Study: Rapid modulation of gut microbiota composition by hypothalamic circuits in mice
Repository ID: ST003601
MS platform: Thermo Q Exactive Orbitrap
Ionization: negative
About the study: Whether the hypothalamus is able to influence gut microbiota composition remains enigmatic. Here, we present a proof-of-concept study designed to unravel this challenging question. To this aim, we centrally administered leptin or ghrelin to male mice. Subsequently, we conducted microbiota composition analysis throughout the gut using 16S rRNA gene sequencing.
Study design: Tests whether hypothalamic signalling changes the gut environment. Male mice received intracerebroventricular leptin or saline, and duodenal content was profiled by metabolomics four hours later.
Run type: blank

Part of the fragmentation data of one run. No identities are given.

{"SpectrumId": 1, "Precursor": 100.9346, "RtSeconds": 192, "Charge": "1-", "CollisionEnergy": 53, "peak_mz": [53.063, 71.965, 74.960, 100.935], "relInt": [118, 124, 145, 999]}

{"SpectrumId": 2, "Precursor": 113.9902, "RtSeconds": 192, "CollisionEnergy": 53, "peak_mz": [68.880, 68.996, 69.999, 104.909], "relInt": [65, 999, 952, 72]}

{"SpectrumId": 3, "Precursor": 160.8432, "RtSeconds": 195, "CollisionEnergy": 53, "peak_mz": [91.989, 160.843], "relInt": [8, 999]}

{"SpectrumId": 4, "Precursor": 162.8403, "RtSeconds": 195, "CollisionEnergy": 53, "peak_mz": [61.988, 86.011, 90.982, 118.994, 162.841], "relInt": [93, 5, 7, 36, 999]}

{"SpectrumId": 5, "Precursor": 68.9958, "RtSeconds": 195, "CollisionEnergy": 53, "peak_mz": [53.054], "relInt": [999]}

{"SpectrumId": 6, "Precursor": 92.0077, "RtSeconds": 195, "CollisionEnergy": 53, "peak_mz": [57.684, 58.946, 59.993, 85.452], "relInt": [842, 723, 824, 999]}

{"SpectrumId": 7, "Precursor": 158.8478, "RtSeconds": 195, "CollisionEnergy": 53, "peak_mz": [50.045, 61.988, 68.996, 89.042, 91.990, 92.917, 158.848], "relInt": [74, 90, 999, 75, 121, 74, 669]}

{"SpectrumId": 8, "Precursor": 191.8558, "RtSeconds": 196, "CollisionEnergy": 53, "peak_mz": [61.988, 92.999, 145.864, 163.875], "relInt": [999, 86, 434, 276]}

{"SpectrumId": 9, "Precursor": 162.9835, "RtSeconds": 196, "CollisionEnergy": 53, "peak_mz": [61.988, 91.990, 118.994, 123.125], "relInt": [999, 140, 527, 144]}

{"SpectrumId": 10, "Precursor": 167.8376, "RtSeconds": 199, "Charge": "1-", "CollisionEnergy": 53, "peak_mz": [66.010, 91.992, 103.944, 132.869, 167.838], "relInt": [33, 27, 20, 999, 55]}

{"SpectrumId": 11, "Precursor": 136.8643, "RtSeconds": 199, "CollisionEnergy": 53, "peak_mz": [65.999, 72.092, 91.991, 92.921, 93.036, 99.927, 136.864], "relInt": [55, 23, 70, 62, 60, 145, 999]}

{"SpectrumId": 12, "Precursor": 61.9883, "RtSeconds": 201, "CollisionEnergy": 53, "peak_mz": [61.988], "relInt": [999]}

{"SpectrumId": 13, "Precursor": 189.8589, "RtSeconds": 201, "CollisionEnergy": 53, "peak_mz": [61.988, 143.867, 161.877, 189.859], "relInt": [999, 608, 364, 53]}

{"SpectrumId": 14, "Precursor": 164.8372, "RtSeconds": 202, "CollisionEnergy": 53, "peak_mz": [61.988, 65.998, 67.914, 91.990, 96.961, 164.837], "relInt": [30, 26, 19, 56, 51, 999]}

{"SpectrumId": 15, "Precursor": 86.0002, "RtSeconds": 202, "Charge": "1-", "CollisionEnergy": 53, "peak_mz": [51.190, 60.311, 65.071, 69.910, 79.250, 86.000], "relInt": [35, 42, 39, 38, 46, 999]}

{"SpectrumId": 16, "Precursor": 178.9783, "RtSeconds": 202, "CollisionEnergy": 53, "peak_mz": [84.991, 100.927, 117.890, 139.012, 156.182, 158.953], "relInt": [999, 58, 49, 43, 48, 116]}

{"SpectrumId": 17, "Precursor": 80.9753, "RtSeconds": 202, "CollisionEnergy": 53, "peak_mz": [62.966, 63.325, 64.849, 74.737], "relInt": [972, 955, 962, 999]}

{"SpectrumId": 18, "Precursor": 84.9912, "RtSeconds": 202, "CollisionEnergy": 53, "peak_mz": [50.558, 51.673, 53.317, 56.783, 74.671, 79.835, 84.991], "relInt": [37, 37, 52, 45, 47, 45, 999]}

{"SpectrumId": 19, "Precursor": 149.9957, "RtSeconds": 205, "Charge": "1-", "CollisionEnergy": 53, "peak_mz": [71.983, 83.982, 91.988, 91.993, 101.944, 106.006, 149.996], "relInt": [165, 195, 173, 184, 154, 543, 999]}

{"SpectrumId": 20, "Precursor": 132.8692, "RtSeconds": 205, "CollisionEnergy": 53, "peak_mz": [68.996, 71.014, 91.991, 92.025, 112.987, 115.922, 132.869], "relInt": [511, 13, 24, 12, 97, 28, 999]}

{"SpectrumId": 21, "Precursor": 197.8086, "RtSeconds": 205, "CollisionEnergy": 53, "peak_mz": [61.988, 68.996, 91.988, 91.993, 96.961, 103.977, 112.987, 160.843, 162.841, 197.809], "relInt": [709, 183, 41, 65, 74, 39, 43, 360, 999, 316]}

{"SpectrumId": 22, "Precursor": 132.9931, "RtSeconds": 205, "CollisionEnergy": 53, "peak_mz": [68.996, 91.990, 112.987, 115.006, 115.922], "relInt": [999, 54, 173, 34, 39]}

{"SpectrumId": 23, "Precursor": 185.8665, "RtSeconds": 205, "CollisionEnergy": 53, "peak_mz": [61.988, 81.055, 86.000, 91.992, 139.874, 139.904, 157.885], "relInt": [999, 73, 70, 93, 699, 172, 339]}

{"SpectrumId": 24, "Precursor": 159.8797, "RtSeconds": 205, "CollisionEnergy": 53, "peak_mz": [52.974, 53.973, 61.988, 86.942, 141.869, 148.920, 159.880], "relInt": [89, 85, 521, 122, 999, 107, 567]}

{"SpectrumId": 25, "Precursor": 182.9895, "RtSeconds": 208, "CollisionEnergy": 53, "peak_mz": [68.996, 112.987], "relInt": [999, 273]}

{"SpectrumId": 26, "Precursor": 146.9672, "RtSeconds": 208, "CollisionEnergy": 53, "peak_mz": [61.988], "relInt": [999]}

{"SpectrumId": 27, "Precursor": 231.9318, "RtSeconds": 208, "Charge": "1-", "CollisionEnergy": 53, "peak_mz": [61.988, 84.939, 99.927, 100.934, 114.951, 115.923, 116.930, 187.943], "relInt": [557, 67, 999, 94, 47, 145, 85, 117]}

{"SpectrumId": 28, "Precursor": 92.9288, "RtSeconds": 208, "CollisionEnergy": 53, "peak_mz": [55.012, 64.007, 65.015, 65.886, 65.999, 92.929], "relInt": [131, 244, 999, 136, 311, 697]}

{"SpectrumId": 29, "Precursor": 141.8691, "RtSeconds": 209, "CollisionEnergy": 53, "peak_mz": [91.990, 99.927, 99.992, 141.870], "relInt": [882, 999, 416, 691]}

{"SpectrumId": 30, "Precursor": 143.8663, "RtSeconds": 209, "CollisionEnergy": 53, "peak_mz": [54.560, 77.693, 91.273, 91.992, 95.224, 109.661], "relInt": [558, 645, 593, 999, 653, 704]}

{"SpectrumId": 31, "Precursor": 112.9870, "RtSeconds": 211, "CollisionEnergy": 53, "peak_mz": [68.996, 112.987], "relInt": [999, 38]}

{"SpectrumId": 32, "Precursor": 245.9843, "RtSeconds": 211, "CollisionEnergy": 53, "peak_mz": [61.988], "relInt": [999]}

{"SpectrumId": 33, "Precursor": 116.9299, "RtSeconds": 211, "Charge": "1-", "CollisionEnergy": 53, "peak_mz": [99.927, 116.930], "relInt": [999, 552]}

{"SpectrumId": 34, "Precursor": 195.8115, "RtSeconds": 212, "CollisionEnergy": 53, "peak_mz": [61.989, 76.971, 91.991, 99.927, 100.927, 117.931, 160.844, 169.033, 178.905, 195.812], "relInt": [91, 35, 60, 34, 30, 59, 999, 30, 224, 265]}

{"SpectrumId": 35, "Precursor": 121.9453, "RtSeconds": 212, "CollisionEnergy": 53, "peak_mz": [53.407, 61.988, 75.527, 91.991, 99.802], "relInt": [28, 999, 28, 48, 25]}

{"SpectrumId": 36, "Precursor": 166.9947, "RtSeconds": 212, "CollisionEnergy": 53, "peak_mz": [68.996, 73.894, 91.990, 132.869], "relInt": [796, 66, 114, 999]}

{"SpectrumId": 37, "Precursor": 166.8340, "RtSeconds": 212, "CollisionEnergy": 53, "peak_mz": [67.004, 68.996, 94.009, 126.953, 162.002, 162.102, 164.063, 166.834], "relInt": [62, 999, 76, 74, 65, 72, 65, 377]}

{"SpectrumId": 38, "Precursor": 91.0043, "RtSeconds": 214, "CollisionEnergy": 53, "peak_mz": [51.736, 54.557, 73.578], "relInt": [905, 999, 973]}

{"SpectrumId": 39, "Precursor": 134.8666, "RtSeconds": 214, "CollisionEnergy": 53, "peak_mz": [55.079, 91.993, 99.927, 134.867], "relInt": [9, 12, 167, 999]}

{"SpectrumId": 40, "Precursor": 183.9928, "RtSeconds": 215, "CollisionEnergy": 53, "peak_mz": [68.996, 69.999, 91.991, 112.987, 113.990, 137.907], "relInt": [999, 471, 24, 118, 254, 83]}

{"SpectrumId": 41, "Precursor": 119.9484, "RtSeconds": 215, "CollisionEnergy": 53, "peak_mz": [61.988, 91.992], "relInt": [999, 20]}

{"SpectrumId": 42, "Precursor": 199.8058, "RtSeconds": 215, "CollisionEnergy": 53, "peak_mz": [61.988, 64.023, 91.989, 98.111, 162.840, 164.837, 199.806], "relInt": [344, 114, 143, 129, 953, 999, 359]}

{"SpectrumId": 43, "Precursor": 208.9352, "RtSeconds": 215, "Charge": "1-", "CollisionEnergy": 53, "peak_mz": [61.988, 68.996, 91.993, 154.949], "relInt": [999, 658, 813, 928]}

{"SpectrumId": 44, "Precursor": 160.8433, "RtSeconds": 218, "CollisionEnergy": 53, "peak_mz": [91.991, 160.843], "relInt": [8, 999]}

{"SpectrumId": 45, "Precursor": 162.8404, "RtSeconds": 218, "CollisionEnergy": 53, "peak_mz": [61.988, 118.994, 131.055, 162.841], "relInt": [74, 43, 8, 999]}

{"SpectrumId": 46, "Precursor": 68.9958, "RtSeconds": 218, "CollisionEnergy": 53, "peak_mz": [51.018, 55.914], "relInt": [886, 999]}

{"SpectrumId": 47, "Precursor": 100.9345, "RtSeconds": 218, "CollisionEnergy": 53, "peak_mz": [58.898, 63.957, 70.893, 100.935], "relInt": [116, 137, 128, 999]}

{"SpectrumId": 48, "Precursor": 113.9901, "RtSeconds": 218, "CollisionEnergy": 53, "peak_mz": [68.996, 69.999, 91.991, 113.991], "relInt": [999, 850, 58, 76]}

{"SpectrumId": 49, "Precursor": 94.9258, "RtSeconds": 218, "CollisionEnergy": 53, "peak_mz": [55.376, 91.989, 94.926], "relInt": [235, 355, 999]}

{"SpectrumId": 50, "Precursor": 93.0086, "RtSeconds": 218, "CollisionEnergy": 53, "peak_mz": [54.899, 64.007, 65.015, 65.998, 93.010], "relInt": [108, 178, 763, 259, 999]}

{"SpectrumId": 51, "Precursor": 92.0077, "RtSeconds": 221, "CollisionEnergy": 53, "peak_mz": [53.720, 56.331, 57.435, 62.340, 64.540, 80.418], "relInt": [822, 747, 826, 999, 954, 901]}

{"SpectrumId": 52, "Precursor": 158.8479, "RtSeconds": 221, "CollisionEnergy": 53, "peak_mz": [52.898, 61.988, 68.996, 72.993, 91.993, 116.984, 158.848], "relInt": [71, 110, 999, 86, 106, 84, 749]}

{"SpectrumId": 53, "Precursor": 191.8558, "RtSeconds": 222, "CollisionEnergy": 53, "peak_mz": [61.988, 121.140, 145.864, 149.163, 163.874, 191.856], "relInt": [999, 47, 309, 46, 263, 50]}

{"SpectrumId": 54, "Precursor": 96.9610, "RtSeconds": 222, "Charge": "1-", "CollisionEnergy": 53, "peak_mz": [56.089, 56.537, 59.753, 60.504, 61.641, 66.474, 78.959, 79.958, 83.218, 96.961], "relInt": [14, 11, 15, 14, 14, 14, 58, 397, 13, 999]}

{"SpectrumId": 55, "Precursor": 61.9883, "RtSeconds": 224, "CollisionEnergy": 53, "peak_mz": [61.988], "relInt": [999]}

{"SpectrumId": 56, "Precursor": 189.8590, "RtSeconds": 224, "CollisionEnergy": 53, "peak_mz": [61.988, 143.867, 161.877, 189.859], "relInt": [999, 546, 409, 49]}

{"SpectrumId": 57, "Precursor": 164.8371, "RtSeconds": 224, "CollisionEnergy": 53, "peak_mz": [91.991, 96.961, 127.862, 129.089, 141.872, 164.837], "relInt": [54, 41, 22, 20, 22, 999]}

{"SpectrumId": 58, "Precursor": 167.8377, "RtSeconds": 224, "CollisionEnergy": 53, "peak_mz": [66.010, 84.013, 91.988, 91.993, 132.869, 167.838], "relInt": [28, 22, 24, 44, 999, 82]}

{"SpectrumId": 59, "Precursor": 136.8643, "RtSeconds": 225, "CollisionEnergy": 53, "peak_mz": [65.999, 92.921, 93.035, 99.927, 133.841, 136.864], "relInt": [56, 55, 91, 217, 42, 999]}

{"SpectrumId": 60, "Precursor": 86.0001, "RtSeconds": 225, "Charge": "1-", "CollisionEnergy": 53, "peak_mz": [51.295, 52.596, 56.303, 69.640, 81.842, 86.000], "relInt": [36, 38, 40, 49, 41, 999]}

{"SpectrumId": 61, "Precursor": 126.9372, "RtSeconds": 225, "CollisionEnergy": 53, "peak_mz": [54.428, 58.255, 65.088, 69.407, 74.337, 75.317, 82.947, 88.234], "relInt": [68, 70, 75, 86, 79, 88, 999, 68]}

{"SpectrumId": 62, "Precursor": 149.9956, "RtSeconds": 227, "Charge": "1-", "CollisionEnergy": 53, "peak_mz": [63.092, 73.946, 83.120, 91.991, 106.006, 135.871, 149.996], "relInt": [120, 95, 114, 173, 499, 137, 999]}

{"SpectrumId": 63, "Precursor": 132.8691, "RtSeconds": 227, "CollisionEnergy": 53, "peak_mz": [68.996, 91.992, 112.987, 115.005, 115.922, 132.869], "relInt": [569, 27, 89, 18, 18, 999]}

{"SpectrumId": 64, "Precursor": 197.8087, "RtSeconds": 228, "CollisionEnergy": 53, "peak_mz": [61.988, 68.996, 86.051, 96.961, 112.987, 119.865, 160.843, 162.841, 169.915, 197.809], "relInt": [473, 115, 31, 79, 48, 34, 384, 999, 35, 358]}

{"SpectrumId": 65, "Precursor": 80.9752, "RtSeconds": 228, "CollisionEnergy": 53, "peak_mz": [53.353, 54.587, 57.059, 67.796, 77.021], "relInt": [873, 896, 976, 859, 999]}

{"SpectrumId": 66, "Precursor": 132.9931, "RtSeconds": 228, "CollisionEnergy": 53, "peak_mz": [50.901, 68.996, 71.014, 91.992, 99.927, 112.987, 115.922, 118.127], "relInt": [29, 999, 38, 36, 35, 193, 43, 27]}

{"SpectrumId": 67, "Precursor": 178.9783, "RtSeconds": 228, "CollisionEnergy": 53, "peak_mz": [84.991, 91.990, 99.927, 158.952], "relInt": [999, 67, 54, 75]}

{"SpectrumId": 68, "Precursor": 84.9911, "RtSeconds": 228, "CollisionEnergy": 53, "peak_mz": [59.736, 71.183, 78.474, 84.991], "relInt": [52, 52, 48, 999]}

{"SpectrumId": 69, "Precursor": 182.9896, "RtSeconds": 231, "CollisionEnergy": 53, "peak_mz": [68.996, 112.987], "relInt": [999, 265]}

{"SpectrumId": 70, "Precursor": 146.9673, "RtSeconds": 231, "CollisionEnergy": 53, "peak_mz": [61.988], "relInt": [999]}

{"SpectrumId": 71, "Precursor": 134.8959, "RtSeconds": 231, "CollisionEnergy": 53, "peak_mz": [99.927, 134.896], "relInt": [679, 999]}

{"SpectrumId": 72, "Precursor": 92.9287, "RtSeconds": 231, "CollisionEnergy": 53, "peak_mz": [52.070, 64.007, 65.015, 65.999, 92.929], "relInt": [128, 241, 898, 332, 999]}

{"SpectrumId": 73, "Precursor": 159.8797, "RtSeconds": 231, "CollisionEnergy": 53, "peak_mz": [61.988, 91.993, 141.870, 159.880], "relInt": [639, 252, 999, 931]}

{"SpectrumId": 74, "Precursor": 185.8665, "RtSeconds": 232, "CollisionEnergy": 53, "peak_mz": [61.988, 68.996, 90.123, 99.927, 139.874, 139.904, 157.884], "relInt": [999, 102, 100, 162, 724, 382, 538]}

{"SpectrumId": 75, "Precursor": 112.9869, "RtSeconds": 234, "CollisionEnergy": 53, "peak_mz": [68.996, 112.987], "relInt": [999, 39]}

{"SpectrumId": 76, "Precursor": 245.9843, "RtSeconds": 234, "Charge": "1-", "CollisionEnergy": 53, "peak_mz": [61.988], "relInt": [999]}

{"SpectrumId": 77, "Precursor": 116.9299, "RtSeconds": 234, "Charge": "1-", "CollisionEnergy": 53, "peak_mz": [99.927, 116.930], "relInt": [999, 542]}

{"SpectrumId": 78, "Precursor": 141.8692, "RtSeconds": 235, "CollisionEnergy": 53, "peak_mz": [61.988, 91.995, 99.927, 141.869], "relInt": [462, 419, 999, 590]}

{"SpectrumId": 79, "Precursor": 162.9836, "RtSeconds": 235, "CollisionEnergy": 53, "peak_mz": [61.988, 91.990, 118.994], "relInt": [999, 125, 398]}

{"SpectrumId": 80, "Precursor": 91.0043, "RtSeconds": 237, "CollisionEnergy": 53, "peak_mz": [65.439, 76.159], "relInt": [900, 999]}

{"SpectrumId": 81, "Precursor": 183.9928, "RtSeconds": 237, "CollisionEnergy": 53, "peak_mz": [68.996, 69.999, 112.987, 113.991, 137.907, 153.978, 172.050], "relInt": [999, 508, 121, 199, 117, 21, 20]}

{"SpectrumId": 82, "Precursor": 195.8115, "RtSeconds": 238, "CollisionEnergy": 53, "peak_mz": [61.988, 91.990, 99.927, 100.927, 160.843, 178.904, 195.812], "relInt": [93, 37, 39, 34, 999, 223, 281]}

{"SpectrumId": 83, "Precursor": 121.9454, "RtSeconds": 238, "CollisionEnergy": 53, "peak_mz": [52.532, 61.988, 78.308, 91.991, 105.249], "relInt": [28, 999, 27, 60, 28]}

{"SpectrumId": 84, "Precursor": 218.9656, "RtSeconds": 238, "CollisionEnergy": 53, "peak_mz": [61.988, 68.996, 76.971, 91.991, 99.927, 112.987, 154.948, 172.959], "relInt": [975, 999, 166, 161, 126, 176, 973, 130]}

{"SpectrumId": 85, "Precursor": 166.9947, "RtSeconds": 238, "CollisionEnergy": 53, "peak_mz": [66.950, 68.996, 69.010, 132.869], "relInt": [89, 999, 145, 947]}

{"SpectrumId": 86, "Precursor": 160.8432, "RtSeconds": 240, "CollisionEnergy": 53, "peak_mz": [80.045, 91.989, 119.969, 160.843], "relInt": [6, 8, 6, 999]}

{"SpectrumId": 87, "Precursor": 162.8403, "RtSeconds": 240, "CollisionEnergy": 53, "peak_mz": [56.978, 61.988, 109.103, 118.994, 162.840], "relInt": [6, 81, 7, 30, 999]}

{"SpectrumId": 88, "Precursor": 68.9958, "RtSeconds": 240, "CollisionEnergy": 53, "peak_mz": [51.262, 55.442, 63.268], "relInt": [999, 725, 793]}

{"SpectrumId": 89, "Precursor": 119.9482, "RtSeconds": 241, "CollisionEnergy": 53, "peak_mz": [61.988, 91.990], "relInt": [999, 23]}

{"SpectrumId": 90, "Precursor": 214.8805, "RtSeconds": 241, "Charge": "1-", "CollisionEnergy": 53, "peak_mz": [50.983, 61.988, 73.894, 76.989, 99.927, 100.927, 122.896, 178.904, 186.899, 188.019], "relInt": [37, 845, 37, 38, 100, 181, 999, 627, 152, 40]}

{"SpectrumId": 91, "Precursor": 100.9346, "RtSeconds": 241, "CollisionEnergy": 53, "peak_mz": [49.998, 87.112, 91.993, 100.934], "relInt": [104, 108, 178, 999]}

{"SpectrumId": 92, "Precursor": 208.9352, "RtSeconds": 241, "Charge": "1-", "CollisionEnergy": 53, "peak_mz": [61.988, 63.055, 68.996, 91.021, 91.993, 140.975, 154.949], "relInt": [514, 404, 599, 496, 813, 552, 999]}

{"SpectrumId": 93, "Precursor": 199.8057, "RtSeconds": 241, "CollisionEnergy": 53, "peak_mz": [61.988, 78.988, 91.992, 99.927, 162.841, 164.837, 177.988, 196.029, 199.806], "relInt": [367, 114, 168, 163, 947, 999, 122, 104, 295]}

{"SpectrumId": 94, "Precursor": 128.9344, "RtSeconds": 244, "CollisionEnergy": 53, "peak_mz": [50.353, 84.268, 84.944, 93.013, 97.267, 99.927], "relInt": [86, 109, 999, 105, 109, 434]}

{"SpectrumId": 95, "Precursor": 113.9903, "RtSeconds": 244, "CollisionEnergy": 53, "peak_mz": [68.996, 69.999, 72.955, 77.944], "relInt": [999, 863, 64, 68]}

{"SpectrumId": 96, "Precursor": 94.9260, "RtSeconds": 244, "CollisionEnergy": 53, "peak_mz": [58.419, 59.856, 60.436, 67.818, 83.825, 94.926], "relInt": [224, 201, 198, 232, 210, 999]}

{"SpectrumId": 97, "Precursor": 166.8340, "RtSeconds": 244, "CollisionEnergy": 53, "peak_mz": [68.996, 111.909, 128.829, 149.906, 166.834], "relInt": [999, 77, 85, 92, 417]}

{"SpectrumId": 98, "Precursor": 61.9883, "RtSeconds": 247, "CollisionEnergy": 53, "peak_mz": [61.988], "relInt": [999]}

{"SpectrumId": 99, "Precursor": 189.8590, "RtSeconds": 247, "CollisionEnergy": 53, "peak_mz": [61.988, 143.866, 161.877, 189.860], "relInt": [999, 505, 336, 44]}

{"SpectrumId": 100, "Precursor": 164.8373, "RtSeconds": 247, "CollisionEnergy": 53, "peak_mz": [61.025, 61.988, 68.998, 91.991, 96.961, 164.838], "relInt": [20, 24, 17, 52, 75, 999]}

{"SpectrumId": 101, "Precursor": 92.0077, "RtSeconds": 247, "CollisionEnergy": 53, "peak_mz": [53.016, 57.396, 65.014, 73.359], "relInt": [858, 679, 999, 809]}

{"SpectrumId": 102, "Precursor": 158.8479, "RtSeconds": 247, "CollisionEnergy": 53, "peak_mz": [53.528, 68.996, 84.185, 87.761, 110.776, 113.435, 113.703, 119.255, 136.385, 158.848], "relInt": [96, 999, 100, 105, 105, 112, 104, 109, 112, 999]}

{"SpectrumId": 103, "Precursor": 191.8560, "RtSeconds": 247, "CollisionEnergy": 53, "peak_mz": [61.988, 66.010, 91.991, 145.864, 163.874, 191.858], "relInt": [999, 63, 57, 407, 249, 47]}

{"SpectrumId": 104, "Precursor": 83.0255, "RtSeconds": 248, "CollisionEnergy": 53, "peak_mz": [54.496, 62.883, 63.256, 64.907, 74.949, 76.797, 83.026], "relInt": [78, 57, 59, 66, 56, 67, 999]}

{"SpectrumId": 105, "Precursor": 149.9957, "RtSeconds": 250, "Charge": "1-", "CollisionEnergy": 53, "peak_mz": [74.896, 106.006, 144.036, 149.996], "relInt": [124, 541, 158, 999]}

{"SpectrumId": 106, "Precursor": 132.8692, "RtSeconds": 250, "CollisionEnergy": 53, "peak_mz": [68.996, 71.014, 77.957, 91.983, 91.989, 101.130, 112.987, 115.922, 132.869], "relInt": [613, 17, 13, 16, 17, 16, 107, 45, 999]}

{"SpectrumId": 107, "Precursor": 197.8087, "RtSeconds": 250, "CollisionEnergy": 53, "peak_mz": [61.988, 68.996, 91.992, 96.961, 160.844, 162.840, 175.890, 195.807, 197.809], "relInt": [486, 152, 100, 59, 282, 999, 44, 42, 406]}

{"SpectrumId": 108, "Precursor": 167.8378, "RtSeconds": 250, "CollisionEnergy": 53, "peak_mz": [103.815, 132.869, 167.838], "relInt": [20, 999, 73]}

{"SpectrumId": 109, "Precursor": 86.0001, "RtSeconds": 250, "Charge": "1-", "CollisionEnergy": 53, "peak_mz": [59.176, 63.515, 86.000], "relInt": [45, 42, 999]}

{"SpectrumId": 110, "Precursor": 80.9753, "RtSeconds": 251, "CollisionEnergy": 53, "peak_mz": [50.056, 54.025, 71.561], "relInt": [972, 991, 999]}

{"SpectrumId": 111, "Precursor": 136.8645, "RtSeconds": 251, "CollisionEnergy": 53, "peak_mz": [65.999, 91.988, 92.921, 98.914, 99.927, 101.924, 113.869, 136.864], "relInt": [80, 39, 76, 39, 219, 38, 33, 999]}

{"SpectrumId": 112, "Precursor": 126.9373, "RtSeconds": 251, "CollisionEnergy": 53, "peak_mz": [82.947, 91.990], "relInt": [999, 123]}

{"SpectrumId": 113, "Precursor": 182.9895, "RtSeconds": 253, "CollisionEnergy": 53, "peak_mz": [68.996, 112.987], "relInt": [999, 266]}

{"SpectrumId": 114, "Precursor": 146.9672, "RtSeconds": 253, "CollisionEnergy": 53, "peak_mz": [61.988], "relInt": [999]}

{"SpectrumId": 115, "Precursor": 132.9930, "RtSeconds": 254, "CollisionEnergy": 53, "peak_mz": [63.988, 68.996, 74.054, 91.992, 112.987, 115.922], "relInt": [31, 999, 24, 42, 208, 85]}

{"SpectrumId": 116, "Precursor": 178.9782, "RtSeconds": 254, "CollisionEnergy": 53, "peak_mz": [51.010, 84.991, 100.927, 158.952], "relInt": [43, 999, 80, 99]}

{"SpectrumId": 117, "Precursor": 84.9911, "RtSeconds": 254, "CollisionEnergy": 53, "peak_mz": [58.012, 59.288, 82.179, 84.991], "relInt": [41, 49, 46, 999]}

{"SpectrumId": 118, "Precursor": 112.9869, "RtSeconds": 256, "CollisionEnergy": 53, "peak_mz": [68.996, 112.987], "relInt": [999, 35]}
